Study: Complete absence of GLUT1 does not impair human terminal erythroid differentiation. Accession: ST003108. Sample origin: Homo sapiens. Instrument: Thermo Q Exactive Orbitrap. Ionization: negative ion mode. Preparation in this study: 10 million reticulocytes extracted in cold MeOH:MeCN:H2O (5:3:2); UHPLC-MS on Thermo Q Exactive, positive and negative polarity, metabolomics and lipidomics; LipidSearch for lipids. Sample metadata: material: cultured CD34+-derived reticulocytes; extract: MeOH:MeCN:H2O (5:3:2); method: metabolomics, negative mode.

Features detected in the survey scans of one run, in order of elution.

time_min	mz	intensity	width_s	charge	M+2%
1.79	357.0029	9.4e3	5	-	-
1.79	329.0468	9.0e3	6	-	-
1.79	275.1684	5.9e3	4	-	-
1.79	365.0234	4.6e3	5	-	-
1.79	152.9380	4.4e3	8	-	-
1.79	342.9981	3.6e3	4	-	-
1.79	330.9635	3.2e3	4	-	-
1.79	408.9898	2.8e3	3	-	-
1.80	199.1331	5.2e4	5	1	-
1.80	583.3598	5.2e4	2	-	-
1.80	94.9790	3.9e4	13	-	-
1.80	377.0216	2.0e4	5	1	-
1.80	261.0594	1.9e4	7	-	-
1.80	162.9669	1.6e4	4	-	-
1.80	249.1528	1.6e4	2	-	-
1.80	131.0699	1.5e4	15	-	-
1.80	185.0598	1.4e4	20	-	-
1.80	218.9492	1.3e4	8	-	-
1.80	171.1379	1.1e4	19	-	-
1.80	435.0195	9.8e3	5	-	-
1.80	341.0015	9.4e3	7	-	-
1.80	154.9461	7.4e3	14	-	-
1.80	171.0263	6.3e3	8	-	-
1.80	426.9990	5.5e3	3	-	-
1.80	163.0389	5.3e3	9	-	-
1.80	730.1786	4.3e3	7	-	-
1.80	132.9220	4.0e3	4	-	-
1.80	343.0624	3.9e3	5	-	-
1.80	269.1759	3.8e3	5	-	-
1.80	457.0013	3.2e3	4	-	-
1.80	129.0175	3.1e3	4	-	-
1.81	137.0230	1.1e4	18	-	-
1.81	185.0809	8.3e3	18	-	-
1.81	279.0480	7.7e3	5	-	-
1.81	159.0651	6.9e3	15	-	-
1.81	134.9564	6.4e3	5	-	-
1.81	321.0260	6.2e3	5	-	-
1.81	215.1646	5.9e3	6	-	-
1.81	164.0342	5.8e3	6	-	-
1.81	156.9198	5.8e3	12	-	-
1.81	130.0859	4.0e3	6	-	-
1.81	277.1806	3.4e3	4	-	-
1.81	201.0760	3.2e3	4	-	-
1.82	447.1340	3.5e4	2	-	-
1.82	161.0991	3.2e4	11	-	-
1.82	267.0725	2.8e4	6	-	-
1.82	180.9720	2.8e4	8	-	-
1.82	146.0234	2.4e4	8	-	-
1.82	76.9686	2.1e4	6	-	-
1.82	297.0362	2.0e4	6	-	-
1.82	162.0185	2.0e4	14	-	-
1.82	194.9878	1.6e4	8	-	-
1.82	375.0524	1.3e4	7	-	-
1.82	146.9817	9.5e3	10	-	-
1.82	103.0385	9.2e3	15	-	-
1.82	487.1481	8.7e3	4	1	-
1.82	122.0233	7.9e3	28	-	-
1.82	152.9667	7.2e3	6	-	-
1.82	323.0387	7.0e3	6	-	-
1.82	278.0507	7.0e3	6	-	-
1.82	118.9681	7.0e3	8	-	-
1.82	176.8831	6.5e3	10	-	-
1.82	389.0138	6.2e3	5	-	-
1.82	100.0024	5.2e3	12	-	-
1.82	145.0313	5.2e3	7	-	-
1.82	425.1308	5.0e3	4	-	-
1.82	289.1839	4.7e3	3	-	-
1.82	183.0265	3.2e3	5	-	-
1.83	443.1412	6.2e4	5	1	14
1.83	339.0026	5.0e4	6	1	-
1.83	128.9581	4.7e4	9	-	-
1.83	92.9264	3.6e4	9	-	-
1.83	135.0437	3.1e4	4	-	-
1.83	412.9663	3.1e4	1	-	-
1.83	129.0543	2.5e4	15	-	-
1.83	321.0805	2.5e4	6	-	-
1.83	104.9523	2.3e4	9	-	-
1.83	141.0156	2.3e4	7	-	-
1.83	325.1655	2.2e4	3	-	-
1.83	143.0700	2.2e4	18	-	-
1.83	172.9568	2.2e4	13	-	-
1.83	115.0386	2.0e4	19	-	-
1.83	116.9710	2.0e4	8	-	-
1.83	276.0538	1.9e4	6	-	-
1.83	101.0228	1.9e4	15	-	-
1.83	75.0071	1.7e4	15	-	-
1.83	297.0649	1.5e4	6	-	-
1.83	158.1256	1.3e4	17	-	-
1.83	329.1088	1.2e4	5	-	-
1.83	302.0730	1.2e4	5	-	-
1.83	744.1398	1.1e4	17	-	-
1.83	389.0675	8.8e3	5	-	-
1.83	118.9293	7.6e3	8	-	-
1.83	301.0951	7.5e3	5	-	-
1.83	98.0232	7.4e3	52	-	-
1.83	108.9004	6.6e3	8	-	-
1.83	376.2255	6.3e3	9	-	-
1.83	462.1164	6.2e3	12	-	-
1.83	232.9652	5.6e3	7	-	-
1.83	397.0340	5.3e3	5	-	-
1.83	131.0335	5.1e3	7	-	-
1.83	369.2100	4.7e3	8	-	-
1.83	101.9793	4.5e3	9	-	-
1.83	96.9205	4.0e3	7	-	-
1.83	409.1709	3.8e3	5	-	-
1.83	156.9896	3.8e3	5	-	-
1.83	295.0499	3.5e3	2	-	-
1.83	237.0910	4.7e4	15	-	-
1.83	87.0071	2.4e4	14	-	-
1.83	277.0152	2.3e4	3	-	-
1.83	435.2021	2.2e4	1	-	-
1.83	279.1600	2.1e4	6	-	-
1.83	301.0054	1.9e4	3	-	-
1.83	142.9739	1.6e4	7	-	-
1.83	287.0442	1.6e4	3	-	-
1.83	277.1444	1.2e4	2	-	-
1.83	195.0442	1.0e4	16	-	-
1.83	111.0185	7.6e3	9	-	-
1.83	503.1081	6.9e3	6	-	-
1.83	639.1277	6.9e3	15	-	-
1.83	222.0656	6.8e3	6	-	-
1.83	154.9950	5.5e3	8	-	-
1.83	150.0006	5.3e3	6	-	-
1.83	200.8889	4.2e3	8	-	-
1.83	134.0234	4.1e3	4	-	-
1.83	130.9562	4.1e3	7	-	-
1.83	184.9589	4.1e3	5	-	-
1.83	99.0436	4.0e3	9	-	-
1.84	225.0614	5.9e4	2	-	-
1.84	221.1210	2.9e4	7	-	-
1.84	157.0106	2.7e4	10	-	-
1.84	94.9235	2.3e4	10	-	-
1.84	183.0441	1.8e4	16	-	-
1.84	213.0549	1.8e4	3	-	-
1.84	212.0451	1.7e4	2	-	-
1.84	121.9426	1.5e4	9	-	-
1.84	150.0079	1.2e4	3	-	-
1.84	233.0277	1.2e4	2	-	-
1.84	74.9892	1.0e4	4	-	-
1.84	151.0051	1.0e4	2	-	-
1.84	117.0542	7.6e3	15	-	-
1.84	170.9431	7.5e3	8	-	-
1.84	117.0178	6.6e3	14	-	-
1.84	216.0126	6.4e3	15	-	-
1.84	655.1593	5.2e3	10	-	-
1.84	114.0182	4.7e3	13	-	-
1.84	159.0287	4.1e3	16	-	-
1.84	683.1725	3.9e3	11	-	-
1.84	276.9916	3.5e3	6	-	-
1.85	299.0262	6.1e4	3	-	-
1.85	310.1635	4.1e4	2	-	-
1.85	283.1035	3.6e4	9	-	-
1.85	129.9744	3.5e4	10	-	-
1.85	201.9052	2.1e4	10	-	-
1.85	253.0929	2.0e4	9	-	-
1.85	184.9149	1.8e4	11	-	-
1.85	329.2332	1.8e4	2	-	-
1.85	461.1159	1.7e4	12	-	-
1.85	315.1813	1.5e4	2	-	-
1.85	295.0855	1.4e4	9	-	-
1.85	745.1384	1.2e4	9	1	-
1.85	300.0253	1.1e4	3	-	-
1.85	195.9049	1.1e4	13	-	-
1.85	409.2218	1.1e4	3	-	-
1.85	256.2359	1.0e4	11	-	-
1.85	262.9759	1.0e4	10	-	-
1.85	248.9600	1.0e4	9	-	-
1.85	193.0861	9.4e3	4	-	-
1.85	301.0230	9.0e3	3	-	-
1.85	174.0008	8.3e3	10	-	-
1.85	359.0654	7.1e3	9	-	-
1.85	118.0284	6.9e3	11	-	-
1.85	173.0808	6.8e3	25	-	-
1.85	729.1777	6.0e3	11	-	-
1.85	331.1298	5.5e3	2	-	-
1.85	595.1001	5.4e3	13	-	-
1.85	213.1853	4.7e3	11	-	-
1.85	581.1399	4.7e3	12	-	-
1.85	463.1137	4.6e3	11	-	-
1.85	217.8794	4.3e3	5	-	-
1.85	387.2208	4.2e3	7	-	-
1.85	156.0654	4.0e3	6	-	-
1.86	225.0070	4.5e4	3	-	-
1.86	119.9455	3.4e4	11	-	-
1.86	243.0353	2.7e4	3	-	-
1.86	182.9876	2.1e4	5	-	-
1.86	267.1600	1.9e4	4	-	-
1.86	174.8860	1.9e4	11	-	-
1.86	201.1488	1.8e4	7	-	-
1.86	507.1208	9.7e3	12	-	-
1.86	343.1300	8.4e3	2	-	-
1.86	596.1211	6.0e3	13	-	-
1.86	521.0823	5.9e3	14	-	-
1.86	636.3493	5.9e3	6	-	-
1.86	161.0444	4.8e3	15	-	-
1.86	385.2052	4.1e3	3	-	-
1.86	190.0137	3.7e3	12	-	-
1.86	137.0342	3.6e3	9	-	-
1.87	283.1546	8.2e3	7	-	-
1.87	232.9242	6.2e3	10	-	-
